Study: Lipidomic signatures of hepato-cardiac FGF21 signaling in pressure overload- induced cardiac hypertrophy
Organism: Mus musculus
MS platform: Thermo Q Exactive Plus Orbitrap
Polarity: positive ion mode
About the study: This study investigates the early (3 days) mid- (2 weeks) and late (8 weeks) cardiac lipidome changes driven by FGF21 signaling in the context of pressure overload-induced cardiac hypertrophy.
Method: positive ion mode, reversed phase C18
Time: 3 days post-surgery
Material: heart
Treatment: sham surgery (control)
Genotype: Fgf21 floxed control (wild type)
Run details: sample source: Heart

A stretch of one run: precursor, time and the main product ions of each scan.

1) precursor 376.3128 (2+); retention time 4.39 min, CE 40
LARGE [> 30 %]	102.092, 123.117, 311.294, 376.313
MEDIUM [5–30 %]	57.071, 62.061, 81.070, 84.081, 302.195, 368.352

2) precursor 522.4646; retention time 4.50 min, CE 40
LARGE [> 30 %]	88.113
SMALL [≤ 5 %]	102.128

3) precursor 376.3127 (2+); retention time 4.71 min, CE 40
LARGE [> 30 %]	311.294, 326.268, 376.313
MEDIUM [5–30 %]	81.070, 84.081, 85.065, 102.092, 123.117, 202.107, 368.351

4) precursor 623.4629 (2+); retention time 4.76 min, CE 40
LARGE [> 30 %]	91.055, 93.070, 95.086, 102.091, 105.070, 123.117, 131.085, 202.107, 283.262, 340.320

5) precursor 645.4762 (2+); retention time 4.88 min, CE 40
LARGE [> 30 %]	102.092, 645.476
MEDIUM [5–30 %]	123.117, 145.049, 202.107, 283.262, 284.185, 340.320, 1106.779
SMALL [≤ 5 %]	285.181

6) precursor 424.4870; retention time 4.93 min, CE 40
LARGE [> 30 %]	424.486
MEDIUM [5–30 %]	57.071, 88.112, 228.268
SMALL [≤ 5 %]	71.086, 89.060, 91.863, 227.745, 239.148, 297.344

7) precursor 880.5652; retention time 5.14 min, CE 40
LARGE [> 30 %]	184.073
MEDIUM [5–30 %]	86.097, 125.000
SMALL [≤ 5 %]	71.074, 98.985

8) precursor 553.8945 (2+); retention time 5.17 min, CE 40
LARGE [> 30 %]	102.092, 145.049, 202.107, 340.320, 553.894
MEDIUM [5–30 %]	81.071, 84.081, 123.117, 283.263, 685.391

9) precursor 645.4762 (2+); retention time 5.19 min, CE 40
LARGE [> 30 %]	645.476
MEDIUM [5–30 %]	102.092, 123.117, 145.049, 184.169, 202.107, 283.263, 284.185, 285.182, 340.320

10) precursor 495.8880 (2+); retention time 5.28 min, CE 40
LARGE [> 30 %]	495.888
MEDIUM [5–30 %]	81.070, 84.081, 102.092, 123.117, 140.143, 145.049, 202.107, 311.294, 368.351

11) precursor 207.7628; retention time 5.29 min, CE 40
LARGE [> 30 %]	106.957, 149.060, 166.086, 193.138

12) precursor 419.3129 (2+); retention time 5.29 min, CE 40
LARGE [> 30 %]	102.092, 123.117, 216.123, 283.262, 419.312
MEDIUM [5–30 %]	81.070, 99.044, 149.023, 159.065, 340.320

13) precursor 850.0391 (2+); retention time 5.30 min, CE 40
LARGE [> 30 %]	184.073, 502.327, 850.034
MEDIUM [5–30 %]	125.000, 163.015, 550.327, 647.500, 709.925, 868.520, 1148.758

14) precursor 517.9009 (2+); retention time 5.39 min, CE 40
LARGE [> 30 %]	102.092, 517.901
MEDIUM [5–30 %]	81.070, 84.081, 123.117, 202.107, 311.294, 368.352, 585.374, 851.631

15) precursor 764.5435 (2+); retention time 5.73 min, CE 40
LARGE [> 30 %]	184.073, 575.502
MEDIUM [5–30 %]	125.000, 623.496

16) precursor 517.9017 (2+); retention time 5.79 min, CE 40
LARGE [> 30 %]	517.901
MEDIUM [5–30 %]	81.071, 84.081, 102.092, 123.117, 145.049, 184.170, 202.107, 311.294, 368.352

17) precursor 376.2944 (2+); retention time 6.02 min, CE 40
LARGE [> 30 %]	73.029, 81.070, 123.117, 130.086, 283.262, 340.322, 376.294
MEDIUM [5–30 %]	84.081, 102.092, 540.421

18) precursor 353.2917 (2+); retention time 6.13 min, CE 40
LARGE [> 30 %]	202.107, 312.252
MEDIUM [5–30 %]	58.066, 81.070, 84.081, 102.092, 123.117, 145.049, 283.262, 312.754

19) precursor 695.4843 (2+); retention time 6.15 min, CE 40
LARGE [> 30 %]	202.107, 695.484
MEDIUM [5–30 %]	99.044, 102.092, 123.117, 145.049, 283.262, 340.320, 1106.771
SMALL [≤ 5 %]	968.567

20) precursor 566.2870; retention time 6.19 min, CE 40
LARGE [> 30 %]	102.055
MEDIUM [5–30 %]	58.066
SMALL [≤ 5 %]	88.112

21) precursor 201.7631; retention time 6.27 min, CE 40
LARGE [> 30 %]	50.255, 67.266, 75.603, 96.205, 121.458, 128.143, 186.805

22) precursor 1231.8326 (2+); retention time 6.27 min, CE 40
LARGE [> 30 %]	769.480, 828.545, 829.554
MEDIUM [5–30 %]	645.486, 646.491, 770.483, 1231.838, 1634.110, 1635.093, 1997.311

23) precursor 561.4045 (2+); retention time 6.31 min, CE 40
LARGE [> 30 %]	81.070, 84.081, 102.092, 123.117, 159.065, 202.107, 216.123, 283.262, 340.320, 561.404

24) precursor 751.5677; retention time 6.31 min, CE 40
LARGE [> 30 %]	70.932, 108.671, 150.522, 152.719, 184.073, 216.517, 374.353

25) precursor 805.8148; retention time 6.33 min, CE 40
LARGE [> 30 %]	184.073
MEDIUM [5–30 %]	86.097, 125.000
SMALL [≤ 5 %]	60.082, 71.074, 98.984

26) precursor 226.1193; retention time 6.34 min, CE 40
LARGE [> 30 %]	86.097, 125.000, 184.073, 226.120

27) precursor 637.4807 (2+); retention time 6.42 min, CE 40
LARGE [> 30 %]	102.092, 123.117, 145.049, 202.107, 311.294, 368.351, 637.477
MEDIUM [5–30 %]	140.143, 312.298, 495.340

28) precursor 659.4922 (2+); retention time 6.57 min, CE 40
LARGE [> 30 %]	102.092, 659.492
MEDIUM [5–30 %]	123.117, 145.049, 202.107, 311.294, 368.351, 868.553, 1134.818
SMALL [≤ 5 %]	128.107

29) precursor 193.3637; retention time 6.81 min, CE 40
LARGE [> 30 %]	58.066, 85.112, 90.870, 92.965, 96.069, 112.993

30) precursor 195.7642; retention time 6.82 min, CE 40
LARGE [> 30 %]	55.152, 69.812, 71.886, 79.861, 79.936, 80.777, 101.363, 145.698, 148.300

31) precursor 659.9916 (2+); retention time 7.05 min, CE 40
LARGE [> 30 %]	659.993
MEDIUM [5–30 %]	102.092, 123.117, 145.049, 184.169, 202.107, 311.294, 312.298, 368.352, 369.354

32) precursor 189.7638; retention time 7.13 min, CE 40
LARGE [> 30 %]	68.915, 148.098, 156.040

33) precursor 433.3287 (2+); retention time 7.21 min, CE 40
LARGE [> 30 %]	102.092, 123.117, 216.123, 311.294, 326.268, 433.329
MEDIUM [5–30 %]	81.070, 84.081, 159.065, 368.353

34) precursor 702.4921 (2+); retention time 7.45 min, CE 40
LARGE [> 30 %]	702.492
MEDIUM [5–30 %]	102.092, 123.117, 145.049, 159.065, 202.107, 216.123, 283.263, 340.321, 595.428

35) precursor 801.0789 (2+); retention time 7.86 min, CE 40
LARGE [> 30 %]	184.073, 801.080
MEDIUM [5–30 %]	124.999, 185.076, 186.077, 202.108, 311.293, 368.352, 659.500, 757.482

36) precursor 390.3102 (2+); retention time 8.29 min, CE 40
LARGE [> 30 %]	73.029, 123.117, 130.086, 311.292, 368.352, 390.310
MEDIUM [5–30 %]	81.070, 84.081, 95.086, 102.092

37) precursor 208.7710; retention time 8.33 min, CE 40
LARGE [> 30 %]	66.274, 79.028, 116.859, 168.783

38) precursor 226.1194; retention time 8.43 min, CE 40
LARGE [> 30 %]	86.097, 125.000, 184.073, 226.122

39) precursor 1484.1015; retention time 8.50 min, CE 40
LARGE [> 30 %]	184.073, 734.569
MEDIUM [5–30 %]	125.000

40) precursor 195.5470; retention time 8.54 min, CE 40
LARGE [> 30 %]	89.060, 135.963, 137.096, 153.103

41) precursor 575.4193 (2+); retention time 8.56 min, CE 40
LARGE [> 30 %]	81.071, 84.081, 99.045, 102.092, 123.117, 202.107, 216.123, 311.293, 368.353, 575.419

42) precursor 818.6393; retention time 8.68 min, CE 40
LARGE [> 30 %]	184.073
MEDIUM [5–30 %]	86.097, 125.000
SMALL [≤ 5 %]	60.082, 71.074, 98.984, 104.107, 760.586

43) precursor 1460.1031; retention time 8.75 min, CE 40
LARGE [> 30 %]	184.073, 760.584
MEDIUM [5–30 %]	125.000

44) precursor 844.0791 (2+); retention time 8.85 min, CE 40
LARGE [> 30 %]	123.117, 184.073, 202.107, 216.122, 283.263, 340.320, 844.077
MEDIUM [5–30 %]	145.049, 159.065, 285.180

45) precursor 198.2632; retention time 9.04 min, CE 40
LARGE [> 30 %]	69.944, 118.122, 123.081, 195.784

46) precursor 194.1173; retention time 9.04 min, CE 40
LARGE [> 30 %]	135.044, 194.117
MEDIUM [5–30 %]	58.066, 107.049, 149.060

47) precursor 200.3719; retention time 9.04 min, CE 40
LARGE [> 30 %]	70.917, 74.097, 75.018, 198.856

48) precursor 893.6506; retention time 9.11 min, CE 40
LARGE [> 30 %]	102.128, 651.534
SMALL [≤ 5 %]	67.055, 79.055, 91.055

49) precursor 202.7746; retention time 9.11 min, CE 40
LARGE [> 30 %]	51.772, 52.849, 56.343, 68.752, 80.256, 90.425, 101.019, 105.091, 115.172, 148.060

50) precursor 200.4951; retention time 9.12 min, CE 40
LARGE [> 30 %]	57.053, 74.097, 82.867, 117.086, 135.013

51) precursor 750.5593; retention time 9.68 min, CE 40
LARGE [> 30 %]	88.113

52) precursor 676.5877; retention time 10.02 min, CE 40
LARGE [> 30 %]	60.082, 88.113
MEDIUM [5–30 %]	67.478, 78.145, 80.777, 153.487, 387.406

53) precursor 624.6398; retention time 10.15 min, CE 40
LARGE [> 30 %]	88.113
SMALL [≤ 5 %]	51.415, 55.235, 73.630, 178.193, 224.785

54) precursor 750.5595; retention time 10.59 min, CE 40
LARGE [> 30 %]	88.113
SMALL [≤ 5 %]	184.073

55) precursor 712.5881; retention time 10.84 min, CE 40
LARGE [> 30 %]	88.113, 111.989, 146.865, 346.907

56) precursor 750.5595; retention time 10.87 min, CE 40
LARGE [> 30 %]	88.113

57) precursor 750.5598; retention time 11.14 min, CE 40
LARGE [> 30 %]	88.113

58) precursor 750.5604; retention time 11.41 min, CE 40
LARGE [> 30 %]	88.113

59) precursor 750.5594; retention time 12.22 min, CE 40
LARGE [> 30 %]	88.113

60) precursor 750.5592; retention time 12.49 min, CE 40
LARGE [> 30 %]	88.113
